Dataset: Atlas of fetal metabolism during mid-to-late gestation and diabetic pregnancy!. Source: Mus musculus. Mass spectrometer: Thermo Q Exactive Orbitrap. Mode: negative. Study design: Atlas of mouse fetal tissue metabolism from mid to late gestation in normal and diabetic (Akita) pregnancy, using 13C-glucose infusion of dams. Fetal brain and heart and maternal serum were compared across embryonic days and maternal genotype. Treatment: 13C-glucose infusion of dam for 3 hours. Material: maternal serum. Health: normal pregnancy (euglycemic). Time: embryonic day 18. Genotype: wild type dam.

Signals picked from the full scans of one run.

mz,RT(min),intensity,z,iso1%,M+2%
298.1127,7.32,5.0e5,1,28,18
87.0071,7.32,4.9e5,-,-,-
215.1136,7.32,4.2e5,-,-,-
277.0575,7.32,3.8e5,-,-,-
95.0122,7.32,3.7e5,-,-,-
164.0539,7.32,3.3e5,-,-,-
386.1444,7.32,2.8e5,-,-,-
268.1026,7.32,2.1e5,-,-,-
549.1723,7.32,2.0e5,-,-,-
255.0753,7.32,1.5e5,-,-,-
552.1875,7.32,1.5e5,-,-,-
166.0606,7.32,1.5e5,-,-,-
124.0164,7.32,1.5e5,-,-,-
551.1796,7.32,1.3e5,-,-,-
89.0318,7.32,1.2e5,-,-,-
274.1228,7.32,1.2e5,-,-,-
141.0152,7.32,9.4e4,-,-,-
438.1470,7.32,9.1e4,-,-,-
187.0788,7.32,8.1e4,-,-,-
134.0434,7.32,6.9e4,-,-,-
561.2123,7.32,5.0e4,-,-,-
307.1132,7.38,4.7e5,-,-,-
364.1346,7.38,4.3e5,-,-,-
72.0156,7.38,4.0e5,-,-,-
144.0367,7.38,3.9e5,-,-,-
122.0434,7.38,3.5e5,-,-,-
511.1583,7.38,3.4e5,-,-,-
121.0400,7.38,3.2e5,-,-,-
547.1657,7.38,3.1e5,-,-,-
124.0263,7.38,3.0e5,-,-,-
117.0361,7.38,2.7e5,-,-,-
90.0172,7.38,2.6e5,-,-,-
124.0144,7.38,2.5e5,-,-,-
124.0131,7.38,2.2e5,-,-,-
555.1924,7.38,2.1e5,-,-,-
432.1272,7.38,2.1e5,1,40,-
548.1695,7.38,2.1e5,-,-,-
222.0607,7.38,2.0e5,-,-,-
294.0274,7.38,1.9e5,-,-,-
308.1167,7.38,1.9e5,-,-,-
